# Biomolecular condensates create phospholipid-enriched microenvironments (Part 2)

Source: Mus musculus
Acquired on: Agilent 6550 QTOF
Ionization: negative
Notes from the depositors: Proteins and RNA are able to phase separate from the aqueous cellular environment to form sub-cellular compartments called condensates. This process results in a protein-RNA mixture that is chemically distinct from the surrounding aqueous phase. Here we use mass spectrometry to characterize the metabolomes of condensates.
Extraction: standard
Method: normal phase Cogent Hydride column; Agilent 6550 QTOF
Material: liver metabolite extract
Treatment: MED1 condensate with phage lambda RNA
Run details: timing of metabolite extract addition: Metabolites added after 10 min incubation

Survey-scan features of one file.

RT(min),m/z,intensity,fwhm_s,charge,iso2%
23.05,529.886,1.2e4,83,-,-
23.05,595.844,1.1e4,39,-,-
23.05,90.986,1.0e4,70,-,-
23.05,456.392,7.0e3,10,-,-
23.05,354.391,7.0e3,6,-,-
23.07,603.868,2.5e4,107,-,-
23.07,518.852,1.5e4,71,-,-
23.07,711.835,1.0e4,36,-,-
23.07,470.865,1.0e4,29,-,-
23.07,480.877,9.9e3,49,-,-
23.07,481.888,9.6e3,40,-,-
23.07,793.808,8.6e3,26,-,-
23.07,235.923,8.2e3,21,-,-
23.07,436.887,7.3e3,15,-,-
23.07,630.858,6.3e3,7,-,-
23.09,188.972,2.5e4,122,-,-
23.09,770.806,2.1e4,76,-,-
23.09,294.944,1.2e4,78,-,-
23.09,799.800,1.0e4,26,-,-
23.09,634.841,9.8e3,21,-,-
23.09,104.021,7.6e3,12,-,-
23.09,617.883,6.9e3,6,-,-
23.09,720.845,6.5e3,6,-,-
23.11,468.903,1.4e4,81,-,-
23.11,661.839,1.2e4,65,-,-
23.11,155.948,1.1e4,68,-,-
23.11,658.836,7.7e3,15,-,-
23.11,255.981,6.9e3,13,-,-
23.12,392.929,2.0e4,102,-,-
23.12,287.954,1.8e4,103,-,-
23.12,542.902,1.7e4,98,-,-
23.12,761.810,9.7e3,17,-,-
23.12,571.846,9.6e3,37,-,-
23.12,500.376,9.4e3,38,-,-
23.12,170.019,8.6e3,20,-,-
23.12,608.860,7.6e3,7,-,-
23.12,578.867,6.7e3,11,-,-
23.14,174.956,4.2e4,254,-,-
23.14,306.962,2.4e4,110,-,-
23.14,317.945,2.4e4,131,-,-
23.14,426.899,1.3e4,32,-,-
23.14,815.809,8.5e3,28,-,-
23.14,262.954,8.3e3,19,-,-
23.14,339.924,7.7e3,6,-,-
23.15,527.890,2.3e4,115,-,-
23.15,705.845,2.1e4,93,-,-
23.15,381.978,1.8e4,95,-,-
23.15,115.921,1.1e4,82,-,-
23.15,134.993,8.5e3,20,-,-
23.15,901.776,8.3e3,24,-,-
23.17,615.886,1.1e4,78,-,-
23.19,812.811,1.3e4,72,-,-
23.19,242.963,1.1e4,11,-,-
23.19,390.934,8.0e3,22,-,-
23.19,646.873,7.7e3,25,-,-
23.19,329.030,7.3e3,9,-,-
23.25,613.853,1.6e4,88,-,-
23.25,422.951,1.1e4,78,-,-
23.27,716.829,8.8e3,35,-,-
23.27,898.780,8.4e3,18,-,-
23.27,980.016,7.7e3,28,-,-
23.29,704.846,1.1e4,71,-,-
23.30,809.818,1.1e4,75,-,-
23.30,543.898,9.1e3,7,-,-
23.30,191.020,8.1e3,8,-,-
23.32,288.951,1.8e4,117,-,-
23.32,162.983,8.6e3,8,-,-
23.34,434.889,1.2e4,66,-,-
23.35,314.055,1.3e4,76,-,-
23.37,616.880,1.3e4,81,-,-
23.39,397.915,1.2e4,14,-,-
23.40,303.929,3.1e4,163,-,-
23.40,439.926,1.2e4,53,-,-
23.42,464.925,8.0e3,12,-,-
23.43,390.936,8.6e3,7,-,-
23.45,317.046,9.1e3,29,-,-
23.45,366.391,8.4e3,6,-,-
23.45,980.016,8.1e3,31,-,-
23.45,493.369,8.0e3,13,-,-
23.45,255.981,7.6e3,9,-,-
23.47,156.021,1.1e4,32,-,-
23.48,213.971,9.0e3,66,-,-
23.48,170.019,7.7e3,14,-,-
23.55,261.956,9.1e3,21,-,-
23.58,397.916,1.0e4,29,-,-
23.58,711.835,7.4e3,6,-,-
23.60,407.903,1.6e4,94,-,-
23.60,543.898,9.3e3,30,-,-
23.60,524.891,9.1e3,57,-,-
23.62,452.944,1.0e4,77,-,-
23.62,156.021,1.0e4,13,-,-
23.62,530.878,9.1e3,32,-,-
23.67,300.937,1.0e4,74,-,-
23.68,330.920,3.6e4,171,-,-
23.70,505.061,9.0e3,39,-,-
23.70,718.828,7.7e3,6,-,-
23.72,673.824,7.5e3,5,-,-
23.73,426.905,1.3e4,32,-,-
23.73,201.990,7.1e3,12,-,-
23.75,339.925,8.5e3,39,-,-
